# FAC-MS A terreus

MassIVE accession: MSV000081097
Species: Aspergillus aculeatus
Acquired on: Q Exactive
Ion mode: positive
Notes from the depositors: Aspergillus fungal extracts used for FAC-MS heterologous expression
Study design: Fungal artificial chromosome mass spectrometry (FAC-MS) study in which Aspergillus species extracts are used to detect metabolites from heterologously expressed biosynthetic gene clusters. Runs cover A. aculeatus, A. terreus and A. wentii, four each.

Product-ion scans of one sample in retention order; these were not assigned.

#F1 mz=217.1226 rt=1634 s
high (above 33% of base peak) at m/z 69.0707 / 111.1173.
mid (8-33%) at m/z 89.0604 / 129.1277 / 171.1171 / 188.0835 / 189.0916 / 189.1277 / 217.1227.
low (below 8%) at m/z 71.0863 / 73.0656 / 95.0862 / 161.0964 / 199.1121.

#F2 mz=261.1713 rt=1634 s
high (above 33% of base peak) at m/z 202.1228 / 244.1446 / 261.1712.
mid (8-33%) at m/z 114.1030 / 115.0870 / 131.0493 / 201.1388.
low (below 8%) at m/z 72.0816 / 74.0972 / 81.0706 / 123.0807 / 203.1260 / 219.1494 / 245.1485.

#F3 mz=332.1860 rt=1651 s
high (above 33% of base peak) at m/z 70.0660 / 116.0711 / 175.1121.
mid (8-33%) at m/z 83.0499 / 111.0446 / 171.1172 / 189.1277 / 199.1122 / 217.1228.
low (below 8%) at m/z 67.0551 / 161.1328 / 176.1155 / 189.0917 / 332.1856.

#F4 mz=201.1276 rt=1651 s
high (above 33% of base peak) at m/z 119.0860 / 131.0858 / 173.0965 / 173.1328 / 201.1277.
mid (8-33%) at m/z 128.1438 / 145.1014 / 158.1094 / 172.0886 / 174.1361 / 183.1171.
low (below 8%) at m/z 159.0809 / 168.0936 / 174.0998.

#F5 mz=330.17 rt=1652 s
high (above 33% of base peak) at m/z 70.0659 / 116.0711 / 159.0807 / 159.1171 / 169.1014 / 187.1120 / 215.1070.
mid (8-33%) at m/z 91.0549 / 105.0704 / 117.0704 / 197.0965 / 216.1103 / 330.1700.
low (below 8%) at m/z 131.0858.

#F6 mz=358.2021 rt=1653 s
high (above 33% of base peak) at m/z 70.0659 / 86.0971 / 87.0447 / 91.0549 / 115.0394 / 116.0710 / 119.0859 / 149.0235 / 173.1327 / 201.1276.
mid (8-33%) at m/z 131.0858 / 142.0865 / 145.1013 / 199.1806.

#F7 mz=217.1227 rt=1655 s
high (above 33% of base peak) at m/z 69.0707 / 111.1174.
mid (8-33%) at m/z 61.0405 / 89.0605 / 129.1278 / 156.1387 / 171.1172 / 189.1279 / 199.1122 / 217.1228.
low (below 8%) at m/z 73.0656 / 85.1019 / 128.1438 / 189.0918.

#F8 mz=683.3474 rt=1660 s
high (above 33% of base peak) at m/z 173.1328 / 201.1277.
mid (8-33%) at m/z 70.0660 / 116.0711 / 119.0859 / 202.1311 / 316.1912 / 368.1623.
low (below 8%) at m/z 131.0858 / 173.0964 / 174.1363 / 217.1228 / 253.0990 / 369.1667.

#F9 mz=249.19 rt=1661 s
high (above 33% of base peak) at m/z 161.0963.
mid (8-33%) at m/z 118.0781 / 133.1015 / 150.0678 / 160.1248 / 176.1199 / 189.0913 / 203.1070 / 231.1020.
low (below 8%) at m/z 59.0500 / 158.9618 / 162.0995 / 175.1121 / 231.1383.

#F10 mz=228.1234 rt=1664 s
high (above 33% of base peak) at m/z 182.1178.
mid (8-33%) at m/z 69.0343 / 163.9404 / 183.1221 / 210.1126.
low (below 8%) at m/z 69.0707 / 81.0706 / 83.0498 / 83.0862 / 95.0861 / 109.1017 / 121.1015 / 128.9510 / 149.0599.

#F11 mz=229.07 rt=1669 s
high (above 33% of base peak) at m/z 69.0343 / 182.1178.
mid (8-33%) at m/z 183.1222 / 210.1127.
low (below 8%) at m/z 83.0498 / 95.0861 / 108.0448 / 109.1016 / 121.1015 / 141.0912 / 149.0599 / 151.0391 / 163.9405 / 211.1116.

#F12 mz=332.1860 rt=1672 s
high (above 33% of base peak) at m/z 70.0659 / 116.0710 / 175.1119.
mid (8-33%) at m/z 83.0498 / 171.1170 / 189.1275 / 199.1119 / 217.1225.
low (below 8%) at m/z 111.0445 / 161.1326 / 173.1327 / 187.1120 / 188.0835 / 189.0914.

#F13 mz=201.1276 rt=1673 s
high (above 33% of base peak) at m/z 119.0860 / 131.0859 / 173.0966 / 173.1329 / 201.1278.
mid (8-33%) at m/z 145.1015 / 158.1094 / 172.0886 / 174.1362 / 183.1173.
low (below 8%) at m/z 128.1438 / 159.0809 / 168.0936 / 186.1044.

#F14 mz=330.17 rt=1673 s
high (above 33% of base peak) at m/z 70.0660 / 91.0549 / 116.0711 / 159.0808 / 159.1171 / 187.1121 / 215.1071.
mid (8-33%) at m/z 105.0705 / 117.0704 / 149.0236 / 169.1015 / 216.1104 / 330.1701.
low (below 8%) at m/z 197.0966.

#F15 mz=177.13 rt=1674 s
high (above 33% of base peak) at m/z 149.0235.
mid (8-33%) at m/z 59.0500 / 114.9719 / 128.9510 / 135.9456 / 150.0269 / 177.1276.
low (below 8%) at m/z 96.9615 / 101.0603 / 107.9509 / 131.0858 / 146.9615 / 158.9615 / 159.0807.

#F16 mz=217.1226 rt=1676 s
high (above 33% of base peak) at m/z 69.0707 / 111.1173 / 217.1226.
mid (8-33%) at m/z 89.0604 / 129.1277 / 143.0858 / 156.0936 / 157.1015 / 171.1170 / 189.0915 / 189.1277 / 199.1120.
low (below 8%) at m/z 61.0405 / 156.1385.

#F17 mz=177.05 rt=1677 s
high (above 33% of base peak) at m/z 128.9511 / 149.0236.
mid (8-33%) at m/z 59.0500 / 96.9615 / 114.9719 / 135.9456 / 158.9616.
low (below 8%) at m/z 55.9353 / 90.9483 / 101.0603 / 107.9509 / 146.9615 / 150.0269 / 159.0807.

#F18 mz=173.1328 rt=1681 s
high (above 33% of base peak) at m/z 173.1328.
mid (8-33%) at m/z 131.0858 / 145.1014.
low (below 8%) at m/z 67.0551 / 81.0707 / 95.0862 / 100.1127 / 109.1017 / 119.0858 / 128.1437 / 132.0892 / 137.0600 / 155.1068 / 158.1094.

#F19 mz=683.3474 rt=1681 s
high (above 33% of base peak) at m/z 173.1328 / 201.1277.
mid (8-33%) at m/z 70.0660 / 116.0711 / 119.0859 / 202.1311 / 316.1913 / 368.1626.
low (below 8%) at m/z 131.0858 / 173.0963 / 174.0995 / 174.1362 / 217.1225 / 317.1945.

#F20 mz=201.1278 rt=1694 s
high (above 33% of base peak) at m/z 119.0861 / 131.0859 / 173.0966 / 173.1329 / 201.1279.
mid (8-33%) at m/z 145.1015 / 158.1094 / 172.0887 / 174.1362.
low (below 8%) at m/z 120.0893 / 159.0809 / 168.0937 / 174.0997 / 183.1174.

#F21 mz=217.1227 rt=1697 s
high (above 33% of base peak) at m/z 69.0707 / 111.1173 / 199.1121.
mid (8-33%) at m/z 73.0656 / 89.0604 / 129.1277 / 143.0858 / 156.0937 / 157.1016 / 159.1171 / 171.1171 / 184.0886 / 189.1277 / 217.1226.

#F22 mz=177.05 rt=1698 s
high (above 33% of base peak) at m/z 128.9511 / 149.0237.
mid (8-33%) at m/z 96.9616 / 114.9720 / 135.9456 / 158.9616.
low (below 8%) at m/z 59.0501 / 88.9692 / 101.0603 / 107.9510 / 131.0859 / 146.9616 / 150.0270 / 159.0807.

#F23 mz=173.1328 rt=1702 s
high (above 33% of base peak) at m/z 173.1328.
mid (8-33%) at m/z 131.0858 / 145.1014.
low (below 8%) at m/z 67.0551 / 95.0861 / 100.1127 / 109.1016 / 119.0857 / 128.1438 / 132.0891 / 144.0935 / 146.1048 / 155.1068 / 158.1093.

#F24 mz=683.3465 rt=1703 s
high (above 33% of base peak) at m/z 173.1329 / 201.1277.
mid (8-33%) at m/z 70.0660 / 116.0711 / 119.0860 / 202.1311 / 316.1909.
low (below 8%) at m/z 131.0859 / 145.1015 / 173.0964 / 174.1361 / 175.1123 / 217.1228 / 368.1612.

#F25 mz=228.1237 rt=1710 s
high (above 33% of base peak) at m/z 182.1179.
mid (8-33%) at m/z 163.9405 / 210.1128.
low (below 8%) at m/z 69.0343 / 69.0707 / 81.0707 / 83.0863 / 95.0862 / 109.1017 / 121.1016 / 128.9511 / 149.0600 / 183.1210 / 211.1116.

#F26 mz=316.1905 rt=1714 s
high (above 33% of base peak) at m/z 119.0859 / 173.1328 / 201.1277.
mid (8-33%) at m/z 131.0858 / 173.0966 / 174.1361 / 202.1310.
low (below 8%) at m/z 70.0659 / 116.0710 / 120.0893 / 145.1014 / 159.0808 / 172.0885 / 183.1171.

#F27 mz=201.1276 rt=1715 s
high (above 33% of base peak) at m/z 119.0859 / 131.0858 / 173.0965 / 173.1328 / 201.1277.
mid (8-33%) at m/z 145.1014 / 158.1092 / 172.0885 / 174.1361 / 183.1171.
low (below 8%) at m/z 120.0893 / 159.0806 / 168.0937 / 174.0996.

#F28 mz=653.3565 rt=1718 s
high (above 33% of base peak) at m/z 138.0528 / 338.1725.
mid (8-33%) at m/z 223.1096 / 241.1203 / 339.1762.
low (below 8%) at m/z 119.0861 / 139.0562 / 173.1329 / 201.1278 / 224.1131 / 242.1236 / 269.1152 / 355.0703.

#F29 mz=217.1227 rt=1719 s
high (above 33% of base peak) at m/z 69.0707 / 111.1174 / 199.1121 / 217.1228.
mid (8-33%) at m/z 73.0656 / 89.0604 / 143.0858 / 156.0937 / 157.1017 / 159.1171 / 171.1171 / 184.0887 / 187.1121 / 189.1277.

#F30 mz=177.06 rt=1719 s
high (above 33% of base peak) at m/z 149.0236.
mid (8-33%) at m/z 59.0501 / 114.9720 / 128.9511 / 135.9456 / 158.9616.
low (below 8%) at m/z 55.9353 / 96.9616 / 101.0603 / 107.9510 / 146.9616 / 150.0270 / 159.0808 / 159.1171.
